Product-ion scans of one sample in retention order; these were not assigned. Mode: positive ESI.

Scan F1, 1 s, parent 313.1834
+ (0-15%) at m/z 105.0693 119.0850 171.0105 177.0212 185.0955 199.0410 253.0853 267.1741 285.1488 295.1321 295.1693.
++ (15-50%) at m/z 57.0695 71.0851 85.1007 159.0105 185.0264.
+++ (50-100%) at m/z 91.0537 313.1799.

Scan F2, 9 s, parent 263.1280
++ (15-50%) at m/z 175.1113 179.0332 189.0907 189.1270 189.1636 203.0692 203.1417 217.0860 217.1583 231.1012 231.1377 245.0801 245.1893 245.2252.
+++ (50-100%) at m/z 203.1062 217.1218 245.1159 245.1519.

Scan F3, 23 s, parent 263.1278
++ (15-50%) at m/z 147.1167 175.1111 179.0332 189.0905 189.1266 189.1629 203.0692 203.1422 203.1785 217.0844 217.1575 231.1004 245.0784 245.2251.
+++ (50-100%) at m/z 203.1061 217.1212 245.1161 245.1528.

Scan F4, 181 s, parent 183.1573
+ (0-15%) at m/z 124.0756 152.0706 166.1226.
+++ (50-100%) at m/z 166.1496.

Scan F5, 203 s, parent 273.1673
+ (0-15%) at m/z 147.1165 187.1112 199.1120 199.1479 213.0907 213.1277 213.1631 227.1056 227.1434 227.1788 231.1386 241.1239 245.1543 245.1903 255.1377 255.1739 255.2121.
+++ (50-100%) at m/z 273.1642.

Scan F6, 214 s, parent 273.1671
+ (0-15%) at m/z 124.9533 145.0636 161.0958 173.1312 184.1665 195.1156 199.1470 209.1332 213.0909 213.1260 227.1427 227.1790 241.1242 245.1167 245.1881 255.1374 255.1733.
+++ (50-100%) at m/z 273.1642.

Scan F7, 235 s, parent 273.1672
+ (0-15%) at m/z 149.0954 161.0958 175.1129 185.0970 195.1173 199.1476 213.0373 213.1285 213.1649 227.1435 227.1786 241.0865 241.1232 245.1552 255.1374 255.1734 255.2136.
+++ (50-100%) at m/z 273.1642.

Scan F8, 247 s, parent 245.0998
+ (0-15%) at m/z 117.0578 133.0999 157.0993 175.1108 185.0964 185.1325 199.1107 199.1472 203.1057 203.1422 213.0915 217.0841 217.1214 217.1578 227.1062 227.1425 227.1780.
+++ (50-100%) at m/z 245.0984.

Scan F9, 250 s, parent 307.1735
+ (0-15%) at m/z 186.1394.
+++ (50-100%) at m/z 185.1361 307.1728.

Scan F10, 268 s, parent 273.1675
+ (0-15%) at m/z 128.0694 145.0998 199.1109 213.0914 213.1269 227.1429 227.1785 231.1376 241.1228 245.1520 245.1878 255.1378 255.1734 255.2110.
+++ (50-100%) at m/z 273.1643.

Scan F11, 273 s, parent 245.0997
+ (0-15%) at m/z 171.1170 185.0952 185.1326 199.1115 199.1486 203.1059 213.0936 217.1211 217.1586 227.1055 227.1433.
+++ (50-100%) at m/z 245.0986.

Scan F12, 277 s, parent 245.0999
+ (0-15%) at m/z 143.0851 161.0961 161.1313 171.1169 185.0947 185.1328 199.1115 199.1476 201.1265 203.1050 213.0931 217.1206 217.1593 227.1062 227.1422.
+++ (50-100%) at m/z 245.0985.

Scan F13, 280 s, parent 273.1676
+ (0-15%) at m/z 185.0953 189.1273 195.1170 199.1111 199.1463 213.0906 213.1263 217.1226 227.1433 227.1785 241.0862 241.1237 245.1902 255.1377 255.1734.
+++ (50-100%) at m/z 273.1642.

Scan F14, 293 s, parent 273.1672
+ (0-15%) at m/z 199.1118 213.1280 213.1650 227.1060 227.1435 227.1779 241.1224 245.1896 255.0993 255.1376 255.1735.
+++ (50-100%) at m/z 273.1644.

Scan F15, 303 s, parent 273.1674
+ (0-15%) at m/z 127.1190 213.0906 213.1273 213.1631 227.1412 227.1788 241.0851 241.1219 245.1542 245.1892 255.1373 255.1733 255.2103.
+++ (50-100%) at m/z 273.1644.

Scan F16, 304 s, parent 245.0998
+ (0-15%) at m/z 129.0697 171.0811 171.1170 173.0970 185.0951 185.1325 189.0911 199.1120 199.1486 203.1055 213.0935 217.1228 217.1574 227.1064 227.1423.
+++ (50-100%) at m/z 245.0986.

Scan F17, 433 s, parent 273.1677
+ (0-15%) at m/z 199.1126 213.0909 213.1293 227.1083 227.1440 227.1780 241.1253 245.1912 255.1009 255.1378 255.1735.
+++ (50-100%) at m/z 273.1653.

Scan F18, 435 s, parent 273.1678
+ (0-15%) at m/z 171.1160 197.1319 199.1477 213.0901 213.1269 227.1425 227.1784 241.1238 245.1525 245.1885 255.0996 255.1379 255.1736.
+++ (50-100%) at m/z 273.1652.

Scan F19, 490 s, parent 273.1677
+ (0-15%) at m/z 133.1011 199.1115 213.0901 213.1276 227.1439 227.1790 241.1236 255.1377 255.1736.
+++ (50-100%) at m/z 273.1648.

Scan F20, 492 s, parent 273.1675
+ (0-15%) at m/z 199.1485 213.0905 213.1280 227.1429 227.1790 241.1252 245.1537 245.1894 255.1370 255.1734.
+++ (50-100%) at m/z 273.1649.

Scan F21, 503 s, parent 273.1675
+ (0-15%) at m/z 145.1009 179.9885 185.0957 199.1122 213.0905 213.1276 227.1790 241.1246 245.1537 245.1896 255.1377 255.1735.
+++ (50-100%) at m/z 273.1647.

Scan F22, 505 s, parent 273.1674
+ (0-15%) at m/z 157.1003 199.1120 213.0903 213.1271 227.1427 227.1787 241.1228 255.1371 255.1732.
+++ (50-100%) at m/z 273.1646.

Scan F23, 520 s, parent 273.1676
+ (0-15%) at m/z 175.1105 199.1108 199.1472 213.0888 213.1263 213.1617 227.1790 231.0998 241.1232 245.1160 245.1517 255.1380 255.1737.
+++ (50-100%) at m/z 273.1649.

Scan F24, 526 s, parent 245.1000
+ (0-15%) at m/z 157.1010 171.1167 185.0962 185.1327 199.1125 203.1074 213.0934 217.1236 217.1592 227.1044 227.1420.
+++ (50-100%) at m/z 245.0988.

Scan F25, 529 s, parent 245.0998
+ (0-15%) at m/z 133.1005 157.1010 171.1161 175.1107 185.0960 185.1317 199.1122 203.1064 213.0935 217.1229 227.1068 227.1440.
+++ (50-100%) at m/z 245.0988.

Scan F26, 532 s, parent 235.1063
+ (0-15%) at m/z 152.0417.
++ (15-50%) at m/z 111.0531.
+++ (50-100%) at m/z 151.0385 235.1055.

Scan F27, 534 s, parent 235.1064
+ (0-15%) at m/z 152.0418.
++ (15-50%) at m/z 111.0531 151.0385.
+++ (50-100%) at m/z 235.1055.

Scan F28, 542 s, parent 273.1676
+ (0-15%) at m/z 185.1308 199.1107 213.1264 213.1644 227.1423 227.1776 231.1369 241.1228 245.1514 245.1874 255.1379 255.1734.
+++ (50-100%) at m/z 273.1646.

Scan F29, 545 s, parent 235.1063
+ (0-15%) at m/z 86.0959 161.0953 161.1318 175.0752 175.1106 175.1475 179.1059 189.0896 189.1263 199.1471 203.1424 207.1376 217.0854 217.1214 217.1584.
++ (15-50%) at m/z 111.0530 151.0384.
+++ (50-100%) at m/z 235.1057.

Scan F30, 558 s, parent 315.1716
+ (0-15%) at m/z 114.9610 153.1020 155.1119 171.0889 181.0864 186.1646.
++ (15-50%) at m/z 154.1082.
+++ (50-100%) at m/z 170.0853 315.1706.

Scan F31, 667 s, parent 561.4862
+ (0-15%) at m/z 561.5527 561.6098 561.6400.
++ (15-50%) at m/z 561.3956.
+++ (50-100%) at m/z 561.4822.

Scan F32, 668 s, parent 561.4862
+ (0-15%) at m/z 561.3957 561.5535 561.6104 561.6398.
+++ (50-100%) at m/z 561.4826.

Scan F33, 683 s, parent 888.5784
+ (0-15%) at m/z 67.9193 522.2216 549.2471 551.2614 578.2411 579.2491 581.2332 582.2390 596.2462 609.2690 612.2754.
++ (15-50%) at m/z 477.2269 478.2301 537.2462 538.2504 550.2516.
+++ (50-100%) at m/z 610.2757 611.2795.

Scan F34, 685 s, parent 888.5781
+ (0-15%) at m/z 67.9191 522.2173 539.2480 549.2467 551.2637 578.2441 579.2466 581.2343 582.2416 609.2633 612.2744.
++ (15-50%) at m/z 477.2272 478.2304 537.2463 538.2510 550.2504.
+++ (50-100%) at m/z 610.2751 611.2791.

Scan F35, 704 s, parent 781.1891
+ (0-15%) at m/z 51.0657 78.0604 83.0241 119.9705 123.8402 131.1568 184.0728 212.0957 264.2683 268.8953 274.8477 296.9137 403.2435 409.9583 515.5248 605.6986 776.6839.
+++ (50-100%) at m/z 781.1843.

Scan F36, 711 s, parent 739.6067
+ (0-15%) at m/z 120.9653 164.0079 311.2943 474.3724 577.5028 599.4892.
+++ (50-100%) at m/z 739.6026.

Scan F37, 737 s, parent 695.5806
+ (0-15%) at m/z 339.3256.
+++ (50-100%) at m/z 311.2935 695.5770.

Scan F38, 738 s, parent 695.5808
+ (0-15%) at m/z 312.2965.
+++ (50-100%) at m/z 311.2935 695.5770.

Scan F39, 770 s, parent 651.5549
+ (0-15%) at m/z 297.2780 311.2931 368.3511.
+++ (50-100%) at m/z 651.5506.

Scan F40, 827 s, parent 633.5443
+ (0-15%) at m/z 264.2665 265.2719.
+++ (50-100%) at m/z 633.5401.

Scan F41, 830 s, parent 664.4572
+ (0-15%) at m/z 73.9391 310.2816 312.2972 396.2142 420.2142 438.2247 439.2271.
++ (15-50%) at m/z 309.2781.
+++ (50-100%) at m/z 311.2937 664.4539.

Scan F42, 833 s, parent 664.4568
+ (0-15%) at m/z 73.9399 310.2814 311.2691 312.2973 396.2143 420.2153 438.2245 439.2296.
++ (15-50%) at m/z 309.2781.
+++ (50-100%) at m/z 311.2938 664.4539.

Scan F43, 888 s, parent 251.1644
+ (0-15%) at m/z 133.0852 149.0951 163.0745 173.1318 177.0905 177.1271 191.0702 191.1421 205.1208 219.0993 233.1891.
++ (15-50%) at m/z 89.0591 191.1053 195.1013 219.1366 233.1156 233.1519.
+++ (50-100%) at m/z 251.1614.

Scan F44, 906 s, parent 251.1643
+ (0-15%) at m/z 89.0593 135.0801 163.1110 173.1320 177.0903 177.1265 191.0690 191.1421 205.0849 205.1208 205.1585 219.0997 233.1155.
++ (15-50%) at m/z 191.1064 195.1012 219.1367 233.1526.
+++ (50-100%) at m/z 251.1608.

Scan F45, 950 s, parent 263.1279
++ (15-50%) at m/z 147.1159 161.0950 175.1108 189.0898 189.1262 189.1632 203.0684 203.1417 203.1782 217.0839 217.1581 231.1011 245.0776 245.2257.
+++ (50-100%) at m/z 203.1058 217.1213 245.1156 245.1519.

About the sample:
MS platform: LTQ Orbitrap Elite
Run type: blank
Study: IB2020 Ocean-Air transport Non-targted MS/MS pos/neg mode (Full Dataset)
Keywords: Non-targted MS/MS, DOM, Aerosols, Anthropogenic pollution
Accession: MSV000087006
